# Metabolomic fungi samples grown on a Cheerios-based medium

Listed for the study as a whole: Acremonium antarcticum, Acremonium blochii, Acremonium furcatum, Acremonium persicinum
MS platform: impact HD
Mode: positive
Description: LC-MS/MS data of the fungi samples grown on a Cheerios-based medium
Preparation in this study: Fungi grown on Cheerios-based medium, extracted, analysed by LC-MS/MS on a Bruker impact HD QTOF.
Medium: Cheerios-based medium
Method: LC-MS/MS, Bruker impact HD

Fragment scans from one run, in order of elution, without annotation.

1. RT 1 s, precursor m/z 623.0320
269.9381: 4.59
289.9447: 6.86
329.9605: 4.18
331.9532: 9.19
351.9630: 6.91
353.9538: 3.76
393.9709: 18.94
413.9761: 12.68
415.9734: 11.50
455.9866: 15.94
457.9818: 6.60
475.9950: 19.04
477.9895: 29.56
540.0060: 84.05
541.0078: 10.66
558.0156: 31.66
623.0325: 100.00

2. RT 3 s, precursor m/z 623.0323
287.9478: 3.64
289.9411: 4.92
331.9536: 5.68
351.9597: 6.08
353.9560: 3.80
393.9702: 13.18
413.9750: 8.26
415.9714: 12.13
455.9872: 13.57
457.9864: 4.88
475.9926: 14.75
477.9899: 23.74
540.0062: 76.07
541.0065: 13.49
558.0167: 25.46
559.0164: 3.76
623.0317: 100.00

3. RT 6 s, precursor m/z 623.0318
289.9431: 5.76
291.9374: 3.85
329.9588: 4.60
331.9538: 8.57
351.9601: 8.66
353.9571: 3.76
393.9716: 15.51
395.9660: 5.03
413.9757: 11.97
415.9724: 9.46
455.9884: 15.76
457.9844: 5.31
475.9928: 18.51
477.9897: 29.86
478.9878: 3.80
540.0051: 75.43
541.0089: 10.28
558.0152: 23.28
623.0323: 100.00

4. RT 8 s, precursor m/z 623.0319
269.9374: 5.00
289.9431: 5.53
331.9542: 11.22
333.9492: 4.18
351.9593: 6.03
393.9694: 16.32
413.9750: 9.49
415.9729: 10.02
455.9895: 14.14
475.9935: 15.84
477.9879: 28.56
540.0059: 71.46
541.0089: 6.95
558.0171: 27.12
623.0311: 100.00

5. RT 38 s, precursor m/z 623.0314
289.9415: 4.54
311.9471: 3.98
331.9557: 9.73
351.9604: 8.06
353.9546: 4.41
393.9707: 16.81
395.9648: 5.01
413.9776: 10.59
415.9731: 14.73
455.9868: 19.14
457.9826: 6.25
475.9930: 19.30
477.9890: 34.98
478.9861: 4.55
540.0060: 98.86
541.0067: 9.46
558.0150: 29.28
623.0323: 100.00

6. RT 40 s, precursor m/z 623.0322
287.9483: 3.91
289.9449: 4.00
331.9532: 9.08
351.9615: 6.13
353.9538: 4.41
373.9661: 3.72
393.9699: 14.77
413.9771: 9.13
415.9719: 11.05
455.9877: 14.11
457.9811: 4.38
475.9924: 13.97
477.9881: 27.54
478.9868: 3.98
540.0064: 76.30
541.0099: 11.93
558.0165: 28.19
623.0327: 100.00

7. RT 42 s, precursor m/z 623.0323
269.9367: 4.11
289.9444: 5.02
291.9401: 4.02
331.9549: 7.76
351.9601: 7.84
393.9697: 15.23
413.9772: 11.76
415.9721: 9.51
455.9875: 15.63
457.9841: 4.59
475.9927: 17.39
477.9886: 33.82
478.9893: 4.57
540.0060: 79.05
541.0061: 10.38
558.0173: 27.65
623.0316: 100.00

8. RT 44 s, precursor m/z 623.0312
287.9500: 5.44
289.9426: 5.18
331.9550: 7.36
333.9481: 4.64
351.9628: 4.88
353.9525: 4.82
373.9626: 4.07
393.9704: 17.38
413.9762: 11.32
415.9718: 7.06
455.9868: 18.53
457.9810: 3.98
475.9928: 15.33
477.9899: 31.48
540.0054: 82.42
541.0081: 8.53
558.0165: 23.45
623.0306: 100.00

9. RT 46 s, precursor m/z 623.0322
125.9911: 3.44
287.9482: 4.75
289.9410: 4.28
290.9262: 3.70
331.9518: 6.19
351.9615: 5.61
393.9692: 12.75
413.9737: 9.75
415.9705: 10.16
455.9874: 14.08
457.9889: 3.98
475.9958: 14.55
477.9903: 25.60
478.9814: 3.41
540.0058: 74.92
541.0092: 9.23
558.0151: 22.66
623.0323: 100.00

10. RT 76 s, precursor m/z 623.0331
269.9376: 4.29
289.9445: 4.42
290.9286: 3.64
331.9544: 8.32
351.9602: 5.48
353.9554: 4.25
393.9710: 17.21
413.9769: 12.32
415.9709: 10.59
455.9855: 15.95
457.9850: 4.69
475.9933: 16.81
477.9892: 27.15
478.9869: 4.83
540.0057: 83.61
541.0104: 10.10
558.0172: 27.04
623.0316: 100.00

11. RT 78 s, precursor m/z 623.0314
287.9453: 4.66
289.9430: 5.79
290.9247: 3.40
331.9534: 8.18
351.9629: 5.82
353.9545: 3.60
373.9628: 4.31
393.9718: 16.45
413.9763: 10.50
415.9735: 8.33
455.9865: 14.85
457.9839: 4.45
475.9931: 16.56
477.9890: 33.17
478.9930: 4.70
540.0056: 84.20
541.0084: 10.41
558.0150: 31.16
559.0189: 4.17
623.0322: 100.00

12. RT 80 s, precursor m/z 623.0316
125.9903: 3.44
289.9423: 4.27
331.9537: 8.40
351.9613: 5.03
353.9557: 3.58
393.9698: 14.71
413.9766: 10.15
415.9740: 10.89
455.9881: 13.62
457.9881: 4.18
475.9943: 18.04
477.9883: 26.04
478.9922: 3.38
540.0051: 71.62
541.0110: 8.02
558.0151: 24.02
623.0316: 100.00

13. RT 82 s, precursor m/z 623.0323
289.9456: 4.34
291.9404: 4.16
331.9537: 8.47
351.9590: 6.86
393.9721: 16.63
413.9782: 10.71
415.9729: 11.58
455.9847: 15.65
457.9843: 5.48
475.9933: 18.89
477.9900: 32.41
540.0063: 77.45
541.0082: 8.14
558.0160: 26.44
559.0225: 5.62
623.0317: 100.00

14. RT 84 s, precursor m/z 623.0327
289.9441: 6.70
329.9585: 3.66
331.9514: 8.95
333.9464: 3.96
351.9602: 5.13
353.9549: 3.45
373.9627: 3.62
391.9803: 3.57
393.9709: 17.52
395.9677: 3.93
413.9763: 11.31
415.9726: 9.65
455.9866: 16.06
457.9841: 5.72
475.9930: 13.89
477.9904: 29.83
478.9855: 4.42
540.0062: 75.00
541.0068: 9.67
558.0169: 26.69
623.0319: 100.00

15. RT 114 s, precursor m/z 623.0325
289.9416: 5.09
329.9639: 4.45
331.9542: 7.87
351.9610: 4.12
353.9557: 4.02
393.9707: 14.79
395.9703: 4.47
413.9759: 10.87
415.9714: 9.56
455.9853: 11.16
475.9938: 15.91
477.9895: 26.35
478.9838: 3.97
540.0063: 75.35
541.0068: 11.69
558.0158: 25.50
559.0223: 4.35
623.0322: 100.00

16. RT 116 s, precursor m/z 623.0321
331.9515: 6.79
351.9582: 5.69
393.9719: 16.40
413.9777: 10.01
415.9724: 10.96
455.9876: 16.01
475.9940: 18.00
477.9899: 32.45
478.9913: 3.60
540.0063: 81.60
541.0084: 10.93
558.0180: 24.87
623.0325: 100.00

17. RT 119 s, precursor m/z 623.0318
289.9427: 4.35
331.9546: 8.21
351.9622: 4.66
373.9626: 3.90
391.9759: 3.86
393.9708: 17.62
413.9756: 10.24
415.9728: 12.04
455.9868: 17.57
457.9842: 4.87
475.9956: 17.98
477.9883: 30.83
478.9852: 3.66
540.0064: 81.07
541.0085: 9.61
558.0154: 25.39
559.0215: 3.62
623.0333: 100.00

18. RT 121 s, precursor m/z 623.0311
287.9486: 4.42
289.9439: 7.74
331.9537: 7.20
351.9612: 4.42
353.9553: 5.31
373.9638: 4.00
393.9715: 17.55
413.9779: 14.34
415.9727: 10.10
455.9883: 15.00
457.9824: 5.93
475.9935: 20.86
477.9893: 34.73
540.0057: 78.14
541.0099: 10.15
558.0157: 28.41
623.0322: 100.00

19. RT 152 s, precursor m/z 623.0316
125.9917: 3.62
269.9398: 4.76
289.9460: 7.09
331.9528: 7.21
351.9633: 5.88
393.9712: 16.13
413.9773: 9.15
415.9727: 10.84
455.9899: 14.16
457.9829: 3.66
475.9930: 15.78
477.9886: 25.00
540.0057: 74.56
541.0092: 11.78
558.0165: 28.41
623.0321: 100.00

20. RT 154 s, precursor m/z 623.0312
289.9432: 3.53
331.9550: 9.02
351.9607: 6.41
393.9720: 13.34
413.9763: 8.43
415.9712: 11.93
455.9856: 14.37
457.9843: 3.62
475.9926: 19.52
477.9908: 28.76
478.9935: 3.86
540.0054: 71.14
541.0076: 8.45
558.0191: 27.55
559.0189: 4.60
623.0322: 100.00

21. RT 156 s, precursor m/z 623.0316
289.9417: 5.08
290.9285: 4.12
331.9535: 5.82
351.9618: 5.81
373.9626: 3.58
393.9738: 13.27
395.9636: 3.67
413.9767: 12.49
415.9723: 13.73
455.9897: 12.80
457.9827: 5.50
475.9958: 14.76
477.9891: 28.95
478.9851: 3.60
540.0051: 88.34
541.0066: 8.69
558.0170: 24.31
623.0305: 100.00

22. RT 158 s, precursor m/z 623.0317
287.9507: 4.19
289.9453: 4.93
331.9523: 9.28
351.9592: 5.40
373.9618: 4.10
393.9723: 15.23
413.9780: 7.46
415.9747: 10.18
455.9896: 16.26
457.9841: 4.20
475.9949: 15.57
477.9899: 25.72
478.9962: 3.62
540.0069: 80.90
541.0109: 8.98
558.0173: 27.34
623.0327: 100.00

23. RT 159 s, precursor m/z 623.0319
289.9445: 4.82
331.9553: 6.45
351.9600: 7.21
353.9548: 4.58
393.9705: 17.65
413.9763: 9.90
415.9718: 12.11
455.9890: 13.07
457.9806: 4.99
475.9915: 15.47
477.9893: 32.23
540.0059: 82.28
541.0102: 8.68
558.0158: 28.77
623.0320: 100.00

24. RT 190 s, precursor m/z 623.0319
245.9353: 3.72
289.9424: 4.96
311.9485: 3.64
331.9557: 8.30
351.9609: 5.84
393.9708: 16.36
395.9646: 3.51
413.9734: 7.10
415.9735: 11.59
455.9870: 13.98
475.9920: 18.46
477.9894: 29.60
478.9899: 3.96
540.0062: 74.12
541.0090: 7.88
558.0162: 23.64
623.0319: 100.00

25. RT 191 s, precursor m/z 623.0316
289.9420: 5.15
291.9393: 3.55
331.9568: 6.14
351.9589: 5.33
353.9566: 4.39
393.9727: 15.14
413.9768: 9.30
415.9729: 9.12
455.9868: 12.59
457.9872: 3.99
475.9934: 14.84
477.9897: 26.35
478.9913: 4.20
540.0059: 73.22
541.0063: 6.69
558.0158: 20.17
559.0209: 4.85
623.0321: 100.00

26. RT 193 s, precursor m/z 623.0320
269.9357: 3.82
287.9465: 5.96
289.9417: 5.88
331.9545: 8.64
351.9605: 6.94
353.9548: 4.07
393.9711: 16.05
413.9789: 10.61
415.9742: 10.89
455.9882: 14.36
457.9836: 4.39
475.9938: 13.97
477.9885: 31.74
478.9886: 5.14
540.0061: 86.79
541.0089: 13.20
558.0159: 26.65
559.0203: 4.33
623.0322: 100.00

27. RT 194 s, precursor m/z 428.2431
266.1153: 2.03
390.2074: 7.51
408.2177: 34.59
409.2202: 13.73
410.2307: 3.66
426.2283: 100.00
428.2383: 11.90

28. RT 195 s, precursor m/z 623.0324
269.9369: 4.41
289.9428: 6.03
291.9388: 4.36
331.9551: 10.25
351.9623: 7.82
393.9691: 15.49
413.9783: 9.01
415.9724: 13.38
455.9881: 12.51
475.9919: 18.72
477.9894: 29.43
478.9928: 4.95
540.0063: 86.28
541.0092: 9.66
558.0175: 30.03
623.0317: 100.00

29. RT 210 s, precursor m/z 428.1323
322.1228: 2.89
336.1392: 9.66
337.1413: 2.45
380.1289: 100.00
381.1322: 28.00
382.1363: 5.45
428.1328: 73.78

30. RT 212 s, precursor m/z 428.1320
123.0816: 2.15
322.1291: 2.49
336.1398: 8.12
337.1418: 2.07
379.1458: 2.24
380.1290: 100.00
381.1317: 21.78
382.1360: 4.87
426.2288: 2.21
428.1322: 65.62

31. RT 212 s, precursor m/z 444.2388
85.0282: 0.84
97.0658: 1.09
111.0406: 0.84
123.0426: 1.88
123.0800: 2.32
139.0756: 0.94
171.0927: 3.29
172.0968: 0.90
181.0831: 1.18
183.0645: 0.84
199.0855: 3.33
209.0788: 1.01
223.0978: 0.98
225.1133: 1.34
228.0806: 2.11
239.0882: 1.05
253.1059: 0.86
255.1213: 1.09
259.0852: 2.03
283.1186: 1.17
342.1717: 0.87
401.1669: 6.67
402.1649: 2.18
426.2290: 36.06
427.2311: 7.67
428.2468: 1.53
441.2549: 1.72
444.2384: 100.00

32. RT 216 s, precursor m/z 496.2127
380.1293: 1.74
394.1443: 0.52
478.2023: 15.15
479.2044: 5.19
480.2090: 0.91
496.2123: 100.00

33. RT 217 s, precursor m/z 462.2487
132.0438: 8.06
160.0774: 9.63
174.1135: 8.67
186.0570: 6.74
190.0861: 19.23
198.0917: 40.75
204.0658: 10.99
214.0894: 8.60
216.1024: 28.49
232.0966: 17.37
234.1128: 100.00
235.1145: 12.67
250.1067: 23.88
260.1279: 19.75
278.1388: 22.99
310.1429: 10.69
328.1563: 8.60
346.1679: 12.54
364.1789: 13.85
408.2170: 7.83
426.2251: 8.92
428.2428: 14.88
444.2406: 24.07
445.1777: 6.53
445.2452: 9.40
446.2520: 6.99
448.1924: 8.28
462.2500: 43.26

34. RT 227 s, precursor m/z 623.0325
287.9500: 5.30
331.9566: 7.10
351.9589: 6.75
353.2291: 7.90
353.9553: 4.12
393.9718: 13.64
395.9713: 6.02
413.9751: 7.50
415.9711: 8.89
455.9893: 14.06
457.9819: 5.98
475.9943: 13.64
477.9913: 25.70
478.9838: 4.63
540.0065: 80.62
541.0108: 6.89
558.0176: 23.85
623.0333: 100.00

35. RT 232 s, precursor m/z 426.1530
244.1121: 1.74
258.1282: 2.79
320.1436: 73.00
321.1468: 18.23
322.1505: 3.35
334.1583: 4.64
346.1216: 3.15
347.1307: 7.93
348.1329: 2.10
360.1393: 1.76
364.1344: 17.71
365.1364: 6.60
366.1047: 2.12
366.1384: 1.89
378.1483: 13.84
379.1540: 3.76
410.2335: 1.84
424.1918: 3.88
426.1533: 100.00

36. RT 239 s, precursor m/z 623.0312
123.0443: 4.00
125.9911: 4.31
296.1491: 4.93
331.9540: 5.83
343.1196: 3.74
351.9624: 8.35
353.2288: 5.16
353.9561: 4.84
393.9694: 14.67
413.9780: 10.16
415.9742: 11.39
455.9874: 11.98
457.9809: 4.32
475.9947: 13.58
477.9908: 26.74
478.9934: 4.61
540.0059: 73.29
541.0148: 6.82
558.0159: 24.07
559.0204: 3.97
623.0327: 100.00

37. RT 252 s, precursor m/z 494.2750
83.0857: 5.87
97.1029: 8.91
120.0429: 12.31
121.0639: 7.68
123.0418: 9.02
123.0804: 7.39
125.0955: 14.92
137.0592: 6.17
138.0544: 6.35
146.0242: 6.14
148.0389: 4.38
158.0603: 5.73
164.0341: 7.10
171.1034: 15.95
179.1043: 5.55
186.0889: 8.41
188.1081: 10.13
189.1116: 7.98
214.0861: 97.36
215.0908: 17.14
223.1319: 13.88
232.0963: 22.11
250.1083: 100.00
251.1115: 14.23
271.1689: 6.92
289.1843: 7.48
307.1922: 5.98
325.2017: 6.10

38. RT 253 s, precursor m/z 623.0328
123.0411: 3.82
289.9442: 3.90
331.9538: 8.61
351.9611: 4.41
373.9615: 4.43
393.9711: 17.42
413.9785: 10.02
415.9720: 11.52
455.9884: 13.36
457.9851: 4.78
475.9927: 15.10
477.9870: 25.89
540.0065: 79.38
541.0074: 10.07
558.0158: 20.93
584.2502: 8.39
607.2791: 4.49
623.0315: 100.00

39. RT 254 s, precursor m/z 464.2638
95.0862: 13.82
97.0646: 15.42
120.0441: 100.00
125.0958: 21.23
135.0817: 11.74
137.0947: 15.98
138.0541: 25.71
146.0607: 22.67
149.0979: 12.26
158.0603: 15.54
160.0762: 25.34
174.0527: 11.74
178.0857: 16.94
180.0655: 13.42
202.1250: 26.78
220.1333: 17.38
223.1326: 15.94
228.1417: 15.86
240.1011: 25.39
242.1179: 19.42
256.1331: 15.22
258.1127: 17.35
274.1428: 18.86
289.1785: 12.61
292.1534: 19.95
304.1538: 11.85
426.2270: 17.42
462.2553: 15.50

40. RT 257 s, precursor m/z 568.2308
161.0608: 16.08
175.0999: 9.56
177.0552: 9.17
189.0567: 11.67
195.0615: 10.85
203.0926: 47.46
204.0955: 11.51
209.0770: 9.83
215.0700: 25.42
231.0898: 19.96
234.1130: 100.00
235.1181: 15.03
240.1024: 21.24
262.1083: 49.12
263.1085: 10.29
264.1012: 16.04
265.1083: 9.73
280.0960: 16.00
282.1143: 10.62
308.0942: 23.05
326.1026: 14.40
334.1063: 11.15
335.1418: 10.58
339.0993: 10.06
350.1275: 21.67
368.1382: 21.24
381.1439: 10.58
399.1580: 15.36

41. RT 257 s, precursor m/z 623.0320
123.0433: 4.04
125.9916: 4.71
269.9373: 3.75
289.9460: 5.52
331.9526: 4.92
351.9596: 6.24
393.9706: 15.45
395.9650: 3.64
413.9769: 6.17
415.9713: 7.13
455.9872: 9.96
475.9915: 16.89
477.9888: 22.73
540.0051: 75.41
541.0084: 11.11
558.0156: 16.52
623.0333: 100.00

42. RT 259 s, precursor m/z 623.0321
289.9411: 5.61
316.2863: 5.37
331.9546: 8.20
333.0897: 6.48
351.9616: 4.91
353.9560: 4.88
393.9724: 17.83
413.9757: 9.66
415.9738: 11.11
455.9905: 10.34
457.9834: 4.08
475.9929: 18.31
477.9908: 28.87
540.0059: 81.27
541.0099: 10.92
558.0167: 30.37
623.0328: 100.00

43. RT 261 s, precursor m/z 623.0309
209.0811: 4.17
289.9448: 4.08
290.9281: 3.99
316.2863: 7.34
331.9538: 5.15
333.9432: 3.74
351.9586: 4.34
353.9515: 4.22
393.9711: 15.41
413.9807: 6.50
415.9729: 9.26
455.9886: 12.61
457.9892: 4.15
475.9946: 15.99
477.9901: 27.02
540.0068: 71.18
541.0092: 11.93
558.0162: 23.58
623.0325: 100.00

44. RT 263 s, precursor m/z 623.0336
137.0581: 4.54
274.9325: 4.01
289.9434: 4.35
291.9365: 4.05
331.9515: 6.38
351.9641: 6.46
353.9565: 3.91
393.9694: 12.74
413.9782: 8.03
415.9725: 10.10
455.9879: 13.25
457.9834: 3.56
475.9932: 14.45
477.9897: 31.10
478.9874: 3.51
540.0059: 76.90
541.0101: 7.52
558.0149: 24.85
623.0319: 100.00

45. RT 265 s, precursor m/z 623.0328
200.1089: 4.52
218.1194: 7.48
289.9445: 4.13
331.9572: 11.02
376.2580: 6.66
393.9700: 13.10
395.9673: 4.19
398.2419: 7.52
413.9786: 15.69
415.9724: 8.92
455.9858: 11.39
457.9822: 4.00
475.9936: 15.89
477.9897: 37.04
540.0071: 78.90
541.0107: 9.67
558.0156: 28.49
623.0334: 100.00

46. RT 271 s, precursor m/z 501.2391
120.0437: 2.72
123.0418: 3.13
123.0799: 3.40
132.0445: 3.28
137.0577: 2.76
146.0631: 3.14
150.0559: 7.31
181.0857: 2.73
202.1232: 12.59
218.0960: 10.72
219.1048: 3.70
220.1142: 3.65
220.1337: 5.21
232.0768: 43.04
232.1340: 6.64
233.0790: 11.16
246.0918: 100.00
247.0935: 16.30
250.0870: 45.63
251.0903: 7.81
264.1028: 39.31
265.1046: 6.89
328.1706: 23.72
329.1715: 8.87
346.1799: 40.26
347.1841: 10.81
364.1921: 19.15
365.1937: 5.77

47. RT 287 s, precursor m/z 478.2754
95.0849: 3.46
97.0645: 6.07
109.0652: 2.48
109.1026: 4.79
119.0879: 2.44
120.0445: 3.64
121.1032: 2.54
123.0431: 2.46
123.0812: 4.95
137.0585: 3.32
161.0975: 3.27
169.0871: 3.32
180.0648: 2.50
193.0894: 2.52
195.1016: 2.66
202.1222: 3.74
220.1306: 3.42
237.1089: 3.50
239.0936: 2.70
277.1343: 2.58
306.2803: 5.21
307.2790: 3.68
328.1681: 3.31
392.1606: 3.68
419.2070: 2.68
448.2667: 2.88
476.2589: 5.23
478.2749: 100.00

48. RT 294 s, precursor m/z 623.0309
269.9362: 3.65
289.9417: 4.17
331.9539: 7.27
351.9598: 6.34
393.9707: 11.62
411.9798: 4.05
413.9759: 10.53
415.9727: 8.98
455.9866: 11.10
457.9766: 3.78
475.9935: 17.12
477.9902: 24.75
540.0060: 69.55
541.0062: 7.36
558.0172: 25.71
623.0341: 100.00

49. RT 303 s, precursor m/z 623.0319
123.0793: 3.69
269.9387: 3.47
289.9447: 4.62
331.9547: 8.77
351.9622: 7.29
353.9580: 3.58
373.9676: 4.18
393.9713: 17.38
413.9758: 10.23
415.9724: 9.45
455.9858: 13.26
457.9816: 5.74
475.9943: 14.36
477.9895: 28.60
540.0056: 81.40
541.0090: 8.30
558.0167: 29.52
559.0220: 4.07
623.0324: 100.00

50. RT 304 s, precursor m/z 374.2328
91.0549: 5.23
156.0440: 3.10
174.0549: 4.53
181.1023: 3.74
204.0805: 2.62
205.0873: 4.43
218.0962: 3.11
232.0763: 72.61
233.0817: 29.49
234.0870: 4.02
250.0865: 100.00
251.0935: 70.12
252.0970: 11.32
268.1325: 2.65
296.1449: 3.27
310.2158: 5.89
324.1385: 68.60
325.1423: 20.30
326.1490: 2.24
338.2133: 6.78
342.1508: 36.25
343.1536: 10.21
356.2252: 3.98

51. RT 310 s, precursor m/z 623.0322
123.0807: 5.17
289.9430: 3.95
323.1435: 3.85
331.9549: 5.75
393.9716: 12.75
413.9779: 6.22
415.9710: 9.87
455.9884: 11.48
457.9827: 3.95
475.9932: 16.53
477.9893: 30.77
478.9865: 4.10
488.2433: 51.95
489.2455: 15.12
540.0063: 76.48
541.0075: 8.12
558.0148: 27.26
559.0263: 5.05
623.0318: 100.00
